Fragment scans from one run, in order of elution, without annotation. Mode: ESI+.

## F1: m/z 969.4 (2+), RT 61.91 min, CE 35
	478.2	10000
	631.5	9492
	895.2	8477
	301.1	7896
	823.4	7520
	571.1	6235
	937.4	6211
	369.2	6074
	541.3	5747
	403.4	5254
	611.7	4976
	285.4	4941
	932.4	3608
	505.1	3108
	787.6	2314
	821.2	2128
	1692.5	2126
	591.0	1754

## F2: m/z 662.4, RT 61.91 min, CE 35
	644.2	10000
	630.4	7798
	229.1	2957
	629.7	2942
	509.4	2786
	612.3	2461
	586.4	2292
	523.2	1924
	533.1	1761
	504.2	1664
	619.1	1625
	615.7	1569
	649.8	1565
	631.7	1442
	462.1	1417
	304.6	1371
	223.2	1276
	353.4	1274
	268.3	1236
	301.5	1074
	357.3	1002
	358.5	920
	460.1	869
	374.5	859
	538.6	851
	617.4	837
	330.6	780
	447.7	738

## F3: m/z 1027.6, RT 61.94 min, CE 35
	995.2	10000
	614.3	9595
	701.2	7222
	615.2	6797
	599.2	5449
	984.4	4543
	775.5	4341
	847.6	4338
	973.5	4338
	904.2	4263
	1009.4	4246
	646.7	3538
	991.3	3223
	983.7	3196
	619.8	3093
	977.4	2556
	901.2	2344
	715.3	2314
	881.7	2072
	512.3	1912
	879.3	1831
	649.4	1788
	462.3	1678
	335.5	1519
	727.8	1442
	297.4	1337
	789.1	1307
	664.5	1270

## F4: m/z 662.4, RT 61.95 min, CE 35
	630.4	10000
	644.3	7646
	626.5	3132
	617.3	2455
	509.5	2305
	508.8	2261
	303.3	1667
	504.5	1615
	515.9	1575
	618.3	1455
	588.8	1367
	479.5	1364
	205.1	1249
	611.9	1168
	517.2	1064
	580.7	981
	417.2	922
	595.9	894
	583.6	837
	518.1	775
	213.2	769
	385.4	752
	333.2	749
	590.1	748
	539.8	703
	600.5	662
	336.4	654
	307.9	654

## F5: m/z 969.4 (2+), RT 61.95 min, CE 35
	492.1	10000
	936.4	9282
	891.3	8853
	895.6	7188
	612.3	6929
	919.1	6450
	277.1	6348
	685.3	5977
	541.4	5806
	772.5	5713
	785.8	4890
	441.4	4424
	327.7	4128
	924.9	3816
	925.8	3789
	898.9	3787
	789.1	3623
	907.6	3174
	734.4	2734
	937.3	2583
	807.4	2134
	314.3	2133
	559.4	1843
	702.7	1699
	757.4	953

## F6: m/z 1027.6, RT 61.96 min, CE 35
	702.8	10000
	848.4	9844
	1010.0	8135
	720.9	7363
	750.6	4631
	396.1	4246
	720.2	4187
	719.5	4102
	1010.7	4009
	966.5	3755
	684.6	3015
	949.8	2734
	817.4	2377
	996.8	2175
	776.4	2032
	591.7	1892
	567.2	1693
	560.2	1667
	570.1	1490
	614.6	1486
	992.4	1060

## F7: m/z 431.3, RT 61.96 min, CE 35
	414.2	10000
	396.3	6099
	286.2	3098
	258.3	2915
	285.2	2081
	189.1	2031
	415.3	1935
	378.2	1537
	268.2	1471
	267.2	1287
	302.3	1094
	413.2	940
	395.3	852
	283.8	849
	255.2	848
	370.2	827
	160.0	822
	257.3	806
	230.4	772
	300.2	767
	187.1	754
	369.1	748
	173.0	724
	358.2	715
	229.5	705
	149.1	677
	301.2	654
	354.1	629

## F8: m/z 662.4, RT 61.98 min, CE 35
	630.0	10000
	644.3	9966
	626.3	2211
	612.3	1849
	459.1	1421
	504.2	1169
	527.6	1154
	619.4	1084
	580.3	1047
	447.2	1022
	590.7	937
	592.6	803
	289.2	797
	549.8	753
	291.5	728
	466.0	711
	538.2	710
	309.1	704
	615.9	690
	472.3	668
	297.3	608
	242.0	585
	357.4	582
	274.1	570
	636.8	566
	515.5	547
	574.4	533
	243.2	522

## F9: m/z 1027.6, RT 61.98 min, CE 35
	995.3	10000
	1009.4	9980
	701.6	7305
	872.5	7222
	988.9	4683
	973.8	4346
	827.4	3918
	719.8	3691
	553.1	3596
	615.2	3594
	865.4	2566
	499.7	2300
	881.7	2231
	1027.5	2067
	614.4	1908
	363.1	1836
	647.6	1812
	847.6	1786
	749.3	1641
	793.1	1577
	904.2	1577
	571.4	1431
	399.3	1401
	575.5	1375
	479.1	1266
	366.7	1205
	869.7	1074
	673.2	1060

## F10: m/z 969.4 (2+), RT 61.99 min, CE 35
	951.4	10000
	933.6	9116
	807.5	8823
	937.4	7500
	643.4	6963
	385.3	6284
	679.1	6226
	302.3	4858
	411.4	3884
	703.3	3401
	656.8	3079
	898.9	3040
	377.3	2559
	371.2	2460
	541.3	2393
	413.1	2379
	359.2	2133
	908.0	2035
	926.3	1993
	428.8	1808
	559.3	1530
	805.6	1488
	625.4	1455
	339.8	1285
	1183.1	1265
	835.4	1263
	1277.5	1250
	285.2	1209

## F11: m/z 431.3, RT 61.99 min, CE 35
	414.2	10000
	396.3	4248
	286.2	3105
	258.2	1600
	285.2	1533
	395.7	1530
	189.2	1478
	268.3	1382
	257.5	1378
	190.1	1028
	415.2	933
	284.3	931
	173.1	908
	256.2	848
	378.3	841
	369.2	815
	370.3	792
	228.1	684
	267.3	614
	230.0	602
	266.2	582
	368.4	576
	270.3	550
	296.3	550
	352.3	486
	214.4	452
	255.3	441
	302.3	439

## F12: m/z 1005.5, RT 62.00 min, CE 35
	908.3	10000
	973.4	8223
	741.1	4888
	945.9	3462
	937.4	3040
	843.1	2725
	764.6	2252
	899.2	2250
	944.2	2095
	664.1	1937
	413.3	1890
	705.0	1652
	741.8	1271
	968.8	1207
	982.0	1180
	539.9	989
	337.1	704

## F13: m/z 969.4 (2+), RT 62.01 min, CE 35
	951.3	10000
	807.4	9150
	756.2	8579
	541.5	7959
	523.5	6221
	772.6	5933
	395.5	5376
	283.1	5127
	593.4	5054
	453.5	4834
	661.6	4773
	899.2	4631
	607.3	4514
	793.6	4482
	858.4	3535
	331.3	3298
	471.2	3279
	788.3	3162
	559.2	2756
	393.3	2734
	617.3	2590
	441.4	2246
	358.7	2117
	820.6	2113
	944.3	1807
	629.2	1404
	303.2	1399
	936.8	1394

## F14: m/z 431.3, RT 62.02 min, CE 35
	414.3	10000
	396.2	6221
	286.3	2666
	378.1	1957
	258.3	1843
	190.2	1785
	413.4	1693
	342.1	1409
	285.2	1406
	369.3	1174
	257.1	1121
	284.2	1111
	189.0	1109
	268.2	1074
	173.1	1032
	187.1	978
	283.3	903
	370.3	875
	229.3	847
	159.1	788
	368.4	754
	161.0	721
	395.3	714
	272.2	710
	415.4	674
	302.3	672
	267.1	663
	332.2	653

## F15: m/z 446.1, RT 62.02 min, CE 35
	392.8	10000
	230.9	6367
	410.8	4675
	248.8	4602
	374.8	3225
	428.2	2218
	126.8	753
	356.9	336
	284.0	314

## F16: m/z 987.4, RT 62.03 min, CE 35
	955.3	10000
	613.3	9907
	864.4	4009
	832.2	3201
	937.0	1743
	490.3	1548
	866.3	1159
	645.1	985
	824.8	963
	623.2	963
	359.4	924
	969.1	840
	969.7	787
	575.6	786
	577.4	759
	649.5	713
	411.5	663
	448.1	638
	652.4	618
	449.3	524
	655.3	464
	943.6	444
	333.2	372
	757.5	350
	661.2	316

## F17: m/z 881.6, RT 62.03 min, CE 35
	701.5	10000
	863.5	4863
	844.9	3625
	719.4	3494
	837.2	2979
	615.3	2360
	553.3	1832
	457.6	1826
	683.1	1760
	453.2	1501
	537.6	1410
	579.6	1282
	339.3	1199
	577.6	1110
	665.4	997
	293.6	901
	801.5	875
	754.4	845
	645.6	802
	735.8	768
	445.4	639
	483.3	594
	755.4	578
	316.9	552
	391.0	547
	621.4	539
	679.4	494
	253.3	483

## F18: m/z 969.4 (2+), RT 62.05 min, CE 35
	937.3	10000
	643.4	9092
	939.8	8652
	541.5	6323
	806.8	5977
	667.1	5801
	543.0	5601
	775.4	5527
	721.5	5488
	357.5	5049
	951.9	4172
	1277.4	4062
	823.3	3899
	395.5	3713
	503.1	2981
	309.4	2961
	571.1	2927
	938.5	2874
	524.3	2625
	951.3	2185
	569.3	2150
	360.1	2041
	585.4	2028
	437.0	1967
	660.2	1920
	559.5	1919
	413.4	1875
	487.5	1766

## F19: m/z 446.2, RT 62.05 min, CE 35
	392.9	10000
	249.0	5112
	410.9	4006
	231.0	3960
	374.9	2544
	428.2	1044
	248.3	811
	410.2	802
	212.9	638
	284.1	551
	253.0	436
	230.4	433
	357.1	407
	390.7	355
	427.4	345

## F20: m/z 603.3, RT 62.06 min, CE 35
	302.2	10000
	270.1	859

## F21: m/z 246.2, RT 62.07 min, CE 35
	229.0	10000
	200.1	877
	142.0	718

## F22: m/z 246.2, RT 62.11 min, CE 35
	229.0	10000
	200.1	910
	142.1	764

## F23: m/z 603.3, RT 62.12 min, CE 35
	302.2	10000
	270.2	1472
	585.3	529
	555.5	384
	320.4	360
	457.3	322

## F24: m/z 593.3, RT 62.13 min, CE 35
	575.2	10000
	557.2	5054
	413.2	3623
	255.0	2386
	431.2	2328
	395.3	2069
	446.7	1602
	429.3	1548
	285.2	1511
	539.4	1222
	291.0	1196
	335.3	1133
	483.0	1099
	393.5	1095
	267.3	1040
	265.3	970
	411.2	961
	369.1	899
	325.2	861
	273.1	856
	301.4	783
	479.1	778
	367.3	762
	428.7	753
	215.0	719
	433.5	701
	274.1	685
	303.2	674

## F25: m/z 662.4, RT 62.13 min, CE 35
	645.2	10000
	631.3	7349
	613.4	6885
	304.5	4573
	645.8	3806
	538.3	3542
	361.3	3406
	620.5	3042
	395.2	3030
	344.5	2932
	521.7	2776
	465.7	2559
	464.8	2554
	622.1	2517
	602.8	2512
	541.3	2510
	552.2	2488
	359.3	2048
	510.3	2021
	230.1	1749
	448.3	1677
	610.1	1664
	637.8	1625
	380.3	1541
	624.2	1537
	231.0	1392
	312.7	1356
	654.4	1138

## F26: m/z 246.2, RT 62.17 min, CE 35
	229.0	10000
	200.1	1013
	142.0	809

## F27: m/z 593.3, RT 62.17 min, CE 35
	575.2	10000
	557.1	7217
	429.1	6582
	431.2	6357
	395.2	5669
	413.2	4026
	539.3	2896
	411.2	2134
	283.2	1852
	503.8	1813
	447.5	1562
	285.2	1450
	568.5	1437
	355.3	1410
	287.0	1367
	295.2	1329
	332.5	1301
	309.2	1265
	393.3	1218
	521.3	1199
	449.1	1168
	351.4	1140
	300.9	1125
	199.2	1107
	557.9	1096
	229.1	1014
	321.2	975
	211.2	950

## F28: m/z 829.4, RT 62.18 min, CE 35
	619.2	10000
	474.3	6025
	250.2	5493
	723.4	4810
	293.1	3416
	291.1	2959
	602.1	2615
	356.2	2145
	811.3	1932
	500.1	1853
	355.1	1074
	338.3	718
	265.1	702
	457.1	692
	310.3	663
	309.1	509
	446.2	380
	797.5	340

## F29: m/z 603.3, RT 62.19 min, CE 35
	302.2	10000
	585.3	991
	270.3	660
	576.3	493
	295.0	467
	559.1	423
	565.5	411
	324.7	411
	593.4	349
	319.7	336
	512.0	327
	255.3	302

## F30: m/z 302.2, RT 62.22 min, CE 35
	270.1	10000
	253.1	1545
	216.1	652

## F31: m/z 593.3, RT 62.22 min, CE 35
	575.2	10000
	431.2	6167
	395.3	5117
	283.1	4175
	557.2	4006
	429.5	3130
	447.1	2566
	413.3	2502
	309.4	2152
	377.3	1631
	261.2	1454
	455.3	1194
	285.3	1104
	255.4	1083
	411.3	1046
	213.3	1038
	349.3	1034
	433.6	1017
	428.4	993
	303.4	912
	367.5	907
	237.3	812
	415.6	805
	453.6	753
	327.2	734
	350.9	728
	397.6	691
	584.0	679

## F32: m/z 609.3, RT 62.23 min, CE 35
	591.4	10000
	447.1	6104
	577.2	5010
	429.4	4866
	529.3	3547
	453.8	3528
	393.2	3308
	590.7	3257
	411.0	3149
	555.2	2991
	367.0	2537
	207.0	2457
	255.1	2372
	445.1	2341
	403.4	2336
	573.2	2319
	538.3	2222
	361.5	1801
	211.0	1785
	599.6	1628
	551.3	1619
	537.5	1588
	501.6	1580
	309.2	1577
	513.4	1572
	559.4	1555
	301.0	1473
	293.3	1461

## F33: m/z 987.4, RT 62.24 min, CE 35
	955.4	10000
	613.3	9316
	937.2	4690
	864.5	3123
	954.7	1025
	645.1	959
	969.1	935
	911.5	926
	832.3	739
	919.2	616
	460.2	520
	863.7	446
	641.2	436
	595.3	434
	814.2	410
	490.2	381
	969.9	346
	448.2	333
	667.4	313
	522.4	311
	778.1	310

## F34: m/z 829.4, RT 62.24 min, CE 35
	619.2	10000
	250.2	7007
	723.4	5117
	474.1	4541
	356.2	3298
	293.2	2164
	291.1	2155
	811.6	1844
	500.2	1161
	602.2	950
	338.1	825
	355.1	618
	265.1	442
	446.3	432
	735.8	359
	796.9	320
	429.3	316
	810.5	316

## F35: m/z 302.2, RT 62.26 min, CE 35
	270.1	10000
	253.0	1597
	216.1	567

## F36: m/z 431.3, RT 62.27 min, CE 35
	413.3	10000
	395.3	5820
	285.2	2559
	189.1	2303
	377.2	1555
	257.3	1525
	283.2	1382
	267.3	1272
	369.2	1166
	227.3	806
	339.2	798
	173.1	793
	187.2	791
	349.2	694
	327.2	639
	229.2	633
	255.2	614
	145.1	582
	149.0	554
	281.2	544
	265.3	529
	159.0	498
	243.2	497
	367.2	482
	253.2	480
	161.0	473
	295.2	465
	200.9	460

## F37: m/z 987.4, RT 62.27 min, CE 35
	955.3	10000
	613.2	8184
	937.3	6113
	864.4	3271
	645.2	1997
	969.3	1913
	832.3	827
	911.3	529
	490.2	401
	477.2	396
	919.3	367
	901.3	362
	595.3	341

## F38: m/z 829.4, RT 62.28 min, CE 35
	619.2	10000
	250.2	5044
	723.3	4202
	474.3	3015
	356.1	2198
	811.4	2119
	291.1	1926
	602.2	1406
	500.2	1398
	293.1	1233
	797.3	543
	310.1	458
	338.2	421
	309.3	411
	265.0	349
	723.9	333
	438.1	307

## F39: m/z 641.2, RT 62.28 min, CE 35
	622.6	10000
	623.4	5337
	605.2	4995
	591.4	3481
	373.3	2642
	428.4	2428
	609.4	2288
	302.2	1495
	393.3	1403
	257.2	1316
	448.7	1237
	581.4	1171
	374.5	1158
	424.8	1143
	497.2	1079
	534.4	1035
	205.0	964
	613.6	961
	459.2	954
	560.2	936
	503.9	865
	555.0	848
	339.2	796
	447.2	778
	501.5	767
	309.3	744
	361.2	743
	522.3	740

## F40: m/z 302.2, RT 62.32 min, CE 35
	270.1	10000
	253.1	1515
	216.0	524

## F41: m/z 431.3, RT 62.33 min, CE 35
	413.3	10000
	395.2	7671
	285.3	4587
	267.2	2734
	189.2	2644
	369.2	2095
	257.2	1989
	283.1	1875
	377.5	1636
	367.2	1287
	149.1	1036
	173.1	1035
	351.1	1010
	227.2	968
	187.0	949
	229.2	939
	265.1	851
	339.3	845
	327.4	809
	301.3	785
	163.0	712
	159.1	696
	147.0	682
	412.7	682
	313.2	643
	251.2	602
	299.2	598
	255.2	583

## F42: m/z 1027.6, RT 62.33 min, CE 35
	995.3	10000
	1009.5	4844
	991.9	4363
	701.4	2622
	615.2	2357
	865.8	2142
	477.1	1721
	845.8	1609
	486.1	1550
	951.5	1470
	651.4	1243
	559.4	1180
	682.4	1132
	457.3	1127
	359.3	969
	718.6	841
	548.3	757
	946.4	704
	685.3	605
	905.4	390

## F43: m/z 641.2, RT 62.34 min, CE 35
	623.3	10000
	622.4	9644
	609.2	5391
	310.0	2256
	604.9	2158
	492.1	1671
	486.1	1422
	556.8	1422
	333.3	1337
	510.3	1230
	591.4	1199
	435.3	1017
	616.2	1012
	612.1	986
	581.4	916
	229.2	906
	568.9	842
	478.3	775
	598.4	765
	427.1	756
	549.3	746
	453.2	724
	597.5	662
	351.4	658
	233.3	630
	443.3	612
	441.2	584
	243.1	559

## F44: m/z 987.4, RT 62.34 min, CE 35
	613.3	10000
	955.3	9668
	937.2	4294
	864.3	2568
	645.2	1302
	969.4	1115
	911.4	1060
	832.3	1048
	448.1	943
	460.2	711
	788.3	665
	865.4	600
	919.4	562
	893.2	558
	641.3	458
	595.3	434
	490.1	427
	814.4	412

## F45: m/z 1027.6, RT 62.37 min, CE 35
	865.7	10000
	995.2	9463
	615.3	8696
	614.2	4314
	951.1	4207
	535.3	4133
	591.3	3916
	711.4	3545
	903.4	3425
	905.6	3120
	613.3	3059
	863.4	3018
	995.9	3008
	777.6	2979
	773.5	2888
	647.3	2673
	421.0	2661
	864.4	2448
	405.3	2372
	847.3	2350
	1027.7	2023
	609.4	1885
	717.1	1689
	953.2	1670
	826.1	1451
	426.9	1343
	1009.7	1343
	338.3	919

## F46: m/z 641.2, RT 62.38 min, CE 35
	623.2	10000
	605.1	2194
	595.5	1208
	260.3	1170
	313.1	1091
	609.5	1063
	559.5	909
	311.4	894
	622.5	829
	391.1	794
	433.0	790
	393.2	748
	374.8	704
	479.2	655
	499.6	647
	197.2	618
	306.1	614
	247.0	584
	483.4	550
	338.9	549
	187.2	535
	582.5	535
	524.4	498
	458.8	492
	417.3	469
	429.4	450
	460.2	432
	496.3	399

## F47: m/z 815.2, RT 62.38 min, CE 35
	535.2	10000
	287.0	8770
	449.1	779
	729.1	648
	329.1	434

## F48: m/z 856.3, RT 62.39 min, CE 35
	587.0	10000
	605.1	9561
	622.9	9531
	569.0	4392
	767.2	2479
	357.1	2269
	784.9	2134
	640.6	1864
	339.1	1581
	749.2	1125
	465.2	1124
	550.9	1069
	443.2	1043
	533.0	897
	519.1	883
	802.5	846
	489.2	804
	461.1	767
	694.4	659
	731.0	627
	393.1	614
	641.2	610
	803.3	562
	621.8	503
	569.6	463
	603.7	408
	839.4	389
	477.3	373

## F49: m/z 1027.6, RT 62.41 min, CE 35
	431.1	10000
	719.9	9565
	1009.0	7280
	627.4	6284
	995.6	6147
	881.3	5801
	765.5	5649
	874.4	5620
	433.8	5444
	977.0	5444
	631.4	5435
	904.0	5371
	811.4	5298
	930.5	4805
	847.7	4629
	739.4	4619
	716.7	4175
	615.5	4172
	374.1	3406
	702.0	3000
	897.5	2690
	780.2	2537
	991.1	2507
	873.4	2495
	821.3	2333
	719.2	2327
	659.5	2271
	865.3	2170

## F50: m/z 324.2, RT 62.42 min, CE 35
	268.1	10000

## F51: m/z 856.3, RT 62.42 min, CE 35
	605.1	10000
	587.0	8110
	622.9	7632
	569.0	3328
	640.8	2444
	465.3	1240
	749.2	1149
	551.1	935
	802.8	914
	537.0	858
	542.9	823
	767.0	808
	730.8	781
	443.1	732
	357.0	717
	532.9	630
	374.6	618
	694.7	580
	521.0	579
	784.6	567
	482.8	504
	603.9	444
	339.0	425
	765.6	412
	525.2	386
	712.9	381
	478.9	361
	608.4	339

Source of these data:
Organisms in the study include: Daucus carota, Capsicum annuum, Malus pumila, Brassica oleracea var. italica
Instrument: LTQ-FT (Thermo Fisher Scientific)
Run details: tissue: fruit; isolate: KDRI2022_SE62_KP009; organism: Capsicum annuum
Title: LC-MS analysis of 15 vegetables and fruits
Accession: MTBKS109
